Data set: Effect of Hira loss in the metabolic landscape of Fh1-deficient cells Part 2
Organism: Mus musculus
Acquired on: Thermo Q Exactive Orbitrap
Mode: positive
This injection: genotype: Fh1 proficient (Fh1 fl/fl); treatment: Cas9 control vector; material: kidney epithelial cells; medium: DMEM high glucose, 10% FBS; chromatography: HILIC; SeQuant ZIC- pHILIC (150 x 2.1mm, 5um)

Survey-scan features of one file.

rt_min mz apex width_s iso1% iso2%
15.72 175.107 2.0e5 18 - -
15.72 763.245 1.6e5 22 - -
15.72 175.134 1.5e5 8 - -
15.72 618.197 1.3e5 23 - -
15.72 388.213 1.3e5 15 - -
15.72 238.115 1.2e5 11 - -
15.74 98.984 7.6e5 10 - -
15.74 127.098 2.5e5 14 - -
15.74 112.087 1.9e5 24 - -
15.74 175.137 1.2e5 15 - -
15.74 320.243 1.1e5 102 - -
15.76 767.334 1.8e5 15 - -
15.76 175.144 1.4e5 8 - -
15.76 191.128 1.2e5 289 - -
15.76 236.113 1.2e5 46 - -
15.78 193.143 4.1e5 386 - -
15.78 158.081 1.7e5 146 - -
15.84 277.199 1.7e5 147 - -
15.84 305.159 1.2e5 117 - -
15.86 708.945 1.6e5 11 - -
15.88 400.223 1.4e5 14 - -
15.95 203.007 2.0e5 116 - -
15.97 763.169 1.5e5 27 - -
15.99 98.984 7.1e5 9 - -
15.99 618.198 1.2e5 10 - -
16.01 218.984 1.2e5 88 - -
16.07 224.128 1.2e5 116 - -
16.10 212.181 1.2e5 20 - -
16.12 212.060 1.6e5 10 - -
16.14 212.011 1.3e5 74 - -
16.16 212.127 2.2e5 15 - -
16.16 212.065 1.7e5 15 - -
16.16 212.112 1.6e5 42 - -
16.22 98.984 7.9e5 19 - -
16.25 763.399 1.4e5 19 - -
16.27 241.154 5.1e5 380 - -
16.27 262.907 2.6e5 110 - -
16.27 708.800 1.5e5 14 - -
16.29 212.062 2.1e5 8 - -
16.35 347.170 3.1e5 321 - -
16.35 763.324 1.7e5 13 - -
16.35 830.945 1.6e5 24 - -
16.35 212.125 1.4e5 15 - -
16.35 831.030 1.2e5 23 - -
16.37 132.077 4.1e5 13 - -
16.39 88.076 6.9e5 130 - -
16.39 168.069 1.5e5 13 - -
16.42 202.180 1.3e5 125 - -
16.44 276.196 6.9e5 348 - -
16.44 617.948 1.4e5 30 - -
16.48 708.873 1.5e5 15 - -
16.54 164.067 3.9e5 215 - -
16.57 212.078 1.5e5 20 - -
16.63 107.070 1.3e5 354 - -
16.63 618.072 1.2e5 18 - -
16.65 98.984 8.0e5 13 - -
16.65 708.943 1.4e5 19 - -
16.65 763.245 1.4e5 41 - -
16.67 123.040 4.8e5 197 - -
16.70 212.062 1.3e5 13 - -
16.72 174.992 3.2e5 264 - -
16.72 139.018 2.3e5 208 - -
16.72 111.067 1.9e5 150 - -
16.72 253.179 1.6e5 286 - -
16.84 98.984 7.5e5 9 - -
16.97 223.954 1.5e5 68 - -
16.99 212.112 1.5e5 36 - -
17.04 98.984 7.7e5 32 - -
17.06 212.127 1.6e5 23 - -
17.06 763.400 1.5e5 15 - -
17.08 279.159 3.8e5 364 - -
17.10 177.054 1.8e5 206 - -
17.12 142.948 5.9e5 117 - -
17.12 172.097 1.5e5 120 - -
17.14 831.196 1.2e5 39 - -
17.17 708.872 1.2e5 12 - -
17.19 200.172 3.1e5 241 - -
17.19 287.149 1.5e5 143 - -
17.21 346.031 3.3e5 268 - -
17.21 212.081 1.6e5 31 - -
17.25 830.945 1.2e5 15 - -
17.32 217.107 3.3e5 356 - -
17.32 831.110 1.7e5 13 - -
17.32 222.921 1.2e5 51 - -
17.34 149.023 5.4e5 331 - -
17.34 132.077 3.5e5 5 - -
17.34 101.060 2.8e5 372 - -
17.34 143.040 2.1e5 117 - -
17.38 256.165 1.6e5 315 - -
17.38 254.994 1.4e5 198 - -
17.38 212.063 1.3e5 19 - -
17.44 212.126 1.7e5 21 - -
17.49 132.077 2.2e5 9 - -
17.51 250.051 4.5e5 100 - -
17.57 332.005 3.8e5 381 - -
17.59 98.984 7.4e5 20 - -
17.59 344.034 3.4e5 338 - -
17.62 140.971 1.4e5 53 - -
17.62 284.889 1.4e5 41 - -
17.62 152.128 1.4e5 176 - -
17.62 144.927 1.2e5 22 - -
17.64 164.930 7.9e5 40 - -
17.64 186.912 4.1e5 8 - -
17.64 216.066 1.9e5 120 - -
17.64 186.944 1.7e5 29 - -
17.64 180.964 1.6e5 9 - -
17.64 202.922 1.6e5 13 - -
17.64 204.922 1.6e5 8 - -
17.64 226.936 1.4e5 9 - -
17.66 168.946 9.8e5 5 - -
17.66 226.904 4.6e5 6 - -
17.66 266.897 3.3e5 6 - -
17.66 292.908 1.4e5 8 - -
17.70 89.107 2.4e5 14 - -
17.70 425.214 2.2e5 114 26 -
17.70 261.121 1.8e5 109 - -
17.72 112.112 2.9e5 73 - -
17.72 405.199 2.0e5 13 - -
17.76 296.051 2.2e5 16 - -
17.76 257.136 1.3e5 20 - -
17.78 166.975 5.0e5 20 - -
17.78 256.059 2.8e5 11 - -
17.80 253.059 2.8e5 11 - -
17.80 230.144 1.5e5 7 - -
17.82 209.973 5.8e5 18 - -
17.82 215.125 5.7e5 29 - -
17.82 227.125 2.7e5 5 - -
17.82 659.776 1.8e5 13 - -
17.85 128.968 1.3e6 6 - -
17.85 106.972 9.6e5 18 - -
17.85 128.913 8.9e5 14 - -
17.85 128.943 8.9e5 13 - -
17.85 128.936 7.3e5 13 - -
17.85 128.963 6.9e5 16 - -
17.85 170.950 5.6e5 18 - -
17.85 105.042 4.8e5 16 - -
17.85 759.322 3.8e5 10 - -
17.85 128.933 3.6e5 6 - -
17.85 510.851 2.4e5 15 - -
17.85 352.984 2.3e5 21 - -
17.87 442.901 1.4e6 16 - -
17.87 169.980 1.0e6 20 - -
17.87 185.115 5.7e5 19 - -
17.87 128.935 4.5e5 13 - -
17.87 843.303 4.2e5 10 59 -
17.87 234.902 4.0e5 9 - -
17.87 541.820 3.8e5 13 - -
17.87 896.286 3.5e5 10 - -
17.87 728.322 3.2e5 13 74 -
17.87 590.856 3.0e5 13 - -
17.87 583.810 2.9e5 11 - -
17.87 866.759 2.5e5 14 - -
17.87 168.923 2.2e5 13 - -
17.87 274.863 2.0e5 13 - -
17.87 142.967 1.9e5 10 - -
17.89 229.141 1.4e6 25 - -
17.89 758.820 1.4e6 11 - -
17.89 309.203 1.2e6 20 18 -
17.89 780.803 1.1e6 11 - -
17.89 696.820 1.1e6 13 - -
17.89 665.820 1.1e6 13 - -
17.89 128.993 1.0e6 14 - -
17.89 581.838 9.2e5 9 - -
17.89 833.785 8.6e5 10 - -
17.89 864.784 8.5e5 11 - -
17.89 601.847 8.5e5 15 - -
17.89 844.775 8.4e5 11 - -
17.89 707.811 7.4e5 13 - -
17.89 698.765 6.1e5 14 - -
17.89 128.971 5.3e5 19 - -
17.89 802.783 5.0e5 8 - -
17.89 168.938 4.8e5 10 - -
17.89 539.847 4.6e5 14 - -
17.89 686.330 4.5e5 6 - -
17.89 747.830 4.5e5 13 - -
17.89 102.974 4.4e5 14 - -
17.89 687.801 4.3e5 9 - -
17.89 854.295 4.2e5 6 - -
17.89 594.803 3.9e5 11 - -
17.89 645.810 3.7e5 14 - -
17.89 823.295 3.6e5 11 109 -
17.89 559.856 3.5e5 14 - -
17.89 382.905 3.3e5 14 - -
17.89 526.831 3.2e5 11 - -
17.89 519.838 3.2e5 8 - -
17.89 729.793 3.0e5 9 - -
17.89 739.312 3.0e5 8 - -
17.89 855.766 2.8e5 16 - -
17.89 885.295 2.6e5 10 - -
17.89 762.765 1.2e5 10 - -
17.91 643.838 1.4e6 10 - -
17.91 685.829 1.4e6 11 - -
17.91 811.802 1.3e6 14 21 -
17.91 804.758 1.3e6 11 - -
17.91 862.812 1.1e6 14 - -
17.91 826.739 8.2e5 11 - -
17.91 612.838 8.2e5 13 - -
17.91 398.885 7.8e5 13 - -
17.91 749.802 7.0e5 13 - -
17.91 875.775 6.7e5 9 - -
17.91 348.990 6.4e5 20 - -
17.91 813.776 5.8e5 5 - -
17.91 656.802 4.1e5 9 - -
17.91 561.829 3.8e5 10 - -
17.91 831.812 3.5e5 10 - -
17.91 770.313 3.3e5 11 64 -
17.91 789.820 3.0e5 6 - -
17.91 870.702 2.9e5 6 - -
17.91 709.783 2.8e5 10 - -
17.91 605.792 2.7e5 11 - -
17.91 621.857 2.5e5 9 - -
17.91 793.766 2.4e5 9 - -
17.91 848.720 2.3e5 8 - -
17.91 70.316 1.8e5 11 - -
17.91 248.931 1.5e5 15 - -
17.91 84.963 1.1e5 15 - -
17.93 842.803 1.3e6 13 19 -
17.93 79.021 1.3e6 134 - -
17.93 764.738 1.0e6 11 - -
17.93 742.757 7.6e5 11 - -
17.93 350.987 7.2e5 19 - -
17.93 791.793 6.9e5 13 - -
17.93 634.819 6.6e5 11 - -
17.93 603.819 5.9e5 8 - -
17.93 705.838 4.5e5 9 - -
17.93 667.792 4.0e5 13 - -
17.93 250.949 3.8e5 5 - -
17.93 625.801 3.7e5 11 - -
17.93 781.303 3.0e5 10 - -
17.93 812.302 3.0e5 9 95 -
17.93 466.841 2.6e5 6 - -
17.93 865.285 2.5e5 8 - -
17.93 422.884 2.2e5 10 - -
17.93 655.330 2.2e5 13 - -
17.93 408.869 1.2e5 9 - -
17.93 79.646 1.2e5 9 - -
17.95 674.838 9.9e5 14 - -
17.95 623.829 9.7e5 11 - -
17.95 895.785 8.5e5 11 - -
17.95 157.084 6.0e5 23 - -
17.95 550.838 4.3e5 6 - -
17.95 615.814 3.8e5 6 - -
17.95 801.313 3.6e5 6 - -
17.95 695.851 3.5e5 13 60 -
17.95 317.916 3.4e5 9 - -
17.95 234.952 3.3e5 10 - -
17.95 663.847 3.0e5 14 - -
17.95 234.897 2.9e5 15 - -
17.95 234.880 2.8e5 13 - -
17.95 316.921 2.7e5 15 - -
17.95 497.856 2.6e5 10 - -
17.95 675.340 2.6e5 8 - -
17.95 699.796 2.4e5 13 60 -
17.95 274.954 2.1e5 14 - -
17.95 528.856 2.1e5 18 - -
17.97 381.904 6.8e5 15 - -
17.97 718.801 3.7e5 14 - -
17.97 234.902 3.7e5 9 - -
17.97 802.817 3.3e5 10 - -
17.97 302.905 3.1e5 13 - -
17.97 171.099 2.7e5 6 - -
17.97 292.921 2.7e5 11 - -
17.97 873.803 2.5e5 11 - -
17.97 359.896 2.2e5 13 - -
17.97 234.821 2.1e5 11 - -
17.99 186.957 3.2e5 15 - -
17.99 104.008 2.9e5 9 - -
17.99 644.340 2.6e5 10 - -
17.99 230.144 1.8e5 10 - -
18.01 128.914 9.2e5 10 - -
18.01 128.995 8.4e5 8 - -
18.01 273.167 4.0e5 18 - -
18.01 252.025 3.1e5 8 - -
18.01 235.080 2.8e5 10 - -
18.01 128.984 1.8e5 16 - -
18.01 253.962 1.5e5 16 - -
18.04 168.938 3.0e5 19 - -
18.04 84.911 2.6e5 9 - -
18.04 693.816 1.5e5 5 - -
18.04 216.066 1.3e5 6 - -
18.08 440.839 9.9e5 6 - -
18.08 564.839 9.3e5 6 - -
18.08 502.839 9.2e5 8 - -
18.08 462.820 8.9e5 8 - -
18.08 648.821 7.1e5 6 - -
18.08 586.821 6.2e5 6 - -
18.08 502.812 5.9e5 6 - -
18.08 670.803 5.9e5 5 - -
18.08 524.821 5.7e5 6 - -
18.08 732.803 5.3e5 6 - -
18.08 568.784 4.6e5 5 - -
18.08 608.802 4.3e5 5 - -
18.08 228.007 4.0e5 6 - -
18.08 546.803 4.0e5 5 - -
18.08 710.822 3.3e5 5 - -
18.08 816.787 3.2e5 8 - -
18.08 692.785 3.0e5 5 - -
18.08 714.767 2.9e5 5 - -
18.08 630.785 2.9e5 5 - -
18.08 754.786 2.8e5 5 - -
18.08 608.776 1.9e5 5 - -
18.08 794.803 1.7e5 5 - -
18.08 374.867 1.6e5 6 - -
18.10 396.874 1.2e6 8 - -
18.10 480.857 1.2e6 6 - -
18.10 542.857 1.1e6 6 - -
18.10 224.912 1.1e6 8 - -
18.10 330.877 3.7e5 6 - -
18.10 686.777 3.3e5 5 - -
18.10 626.839 3.0e5 8 - -
18.10 458.875 1.9e5 6 - -
18.10 374.892 1.8e5 8 - -
18.10 358.854 1.8e5 5 - -
18.10 708.759 1.2e5 5 - -
18.12 228.910 8.8e5 8 - -
18.12 412.822 8.7e5 6 - -
18.12 434.830 7.8e5 6 - -
18.12 496.831 6.7e5 6 - -
18.12 558.831 6.5e5 6 - -
18.12 478.794 5.2e5 5 - -
18.12 456.812 5.0e5 5 - -
18.12 518.812 4.7e5 6 - -
18.12 580.813 4.6e5 8 - -
18.12 664.795 3.9e5 5 - -
18.12 352.845 2.9e5 5 - -
18.12 540.795 2.5e5 5 - -
18.12 748.777 2.1e5 5 - -
18.12 374.827 1.8e5 5 - -
18.12 642.812 1.8e5 5 - -
18.12 414.846 1.2e5 4 - -
18.12 270.900 1.2e5 5 - -
18.14 328.866 1.3e6 8 - -
18.14 388.804 9.1e5 8 - -
18.14 412.848 7.6e5 8 - -
18.14 284.876 6.0e5 8 - -
18.14 428.796 5.1e5 6 - -
18.14 308.856 4.5e5 8 - -
18.14 596.787 4.2e5 6 - -
18.14 472.786 3.2e5 6 - -
18.14 494.768 3.1e5 5 - -
18.14 534.786 3.0e5 6 - -
18.14 680.769 2.8e5 5 - -
18.14 330.864 1.8e5 6 - -
18.14 718.724 1.5e5 5 - -
18.14 390.866 1.5e5 4 - -
18.14 474.848 1.4e5 5 - -
18.14 658.787 1.2e5 4 - -
18.16 366.822 1.3e6 8 - -
18.16 428.822 8.0e5 8 - -
18.16 244.884 6.4e5 9 - -
18.16 450.804 5.3e5 6 - -
18.16 574.805 5.1e5 8 - -
18.16 512.805 4.7e5 8 - -
18.16 324.830 4.7e5 9 - -
18.16 612.761 3.6e5 8 - -
18.16 444.771 2.9e5 8 - -
18.16 368.820 2.7e5 8 - -
18.16 240.886 2.6e5 8 - -
18.16 712.717 2.5e5 6 - -
18.16 488.760 2.2e5 6 - -
18.16 696.743 2.2e5 6 - -
18.16 510.742 2.2e5 6 - -
18.16 550.760 2.0e5 9 - -
18.16 390.801 1.8e5 5 - -
18.16 634.742 1.7e5 5 - -
18.16 490.823 1.7e5 8 - -
18.16 734.698 1.6e5 6 - -
18.16 514.803 1.4e5 5 - -
18.16 592.776 1.4e5 10 - -
18.16 144.975 1.3e5 8 - -
18.16 674.760 1.3e5 5 - -
18.16 144.946 1.2e5 10 - -
18.18 444.796 7.5e5 9 - -
18.18 404.777 5.3e5 9 - -
18.18 528.778 4.8e5 8 - -
18.18 590.779 4.7e5 8 - -
18.18 466.778 4.1e5 8 - -
18.18 628.735 3.3e5 9 - -
18.18 262.856 3.0e5 9 - -
18.18 300.850 2.3e5 9 - -
18.18 526.716 2.1e5 6 - -
18.18 346.838 1.9e5 10 - -
18.18 566.734 1.9e5 9 - -
18.18 430.820 1.8e5 8 - -
18.18 306.883 1.7e5 8 - -
18.18 176.867 1.6e5 5 - -
18.18 406.776 1.6e5 6 - -
18.18 728.690 1.5e5 11 - -
18.18 650.716 1.4e5 9 - -
18.18 460.745 1.3e5 9 - -
18.18 530.777 1.3e5 8 - -
18.18 796.697 1.2e5 6 - -
18.20 260.857 1.4e6 9 - -
18.20 382.796 1.1e6 9 - -
18.20 344.840 1.0e6 9 - -
18.20 338.806 1.0e6 9 - -
18.20 218.866 9.7e5 9 - -
18.20 360.814 9.5e5 9 - -
18.20 138.919 4.9e5 10 - -
18.20 460.770 4.5e5 8 - -
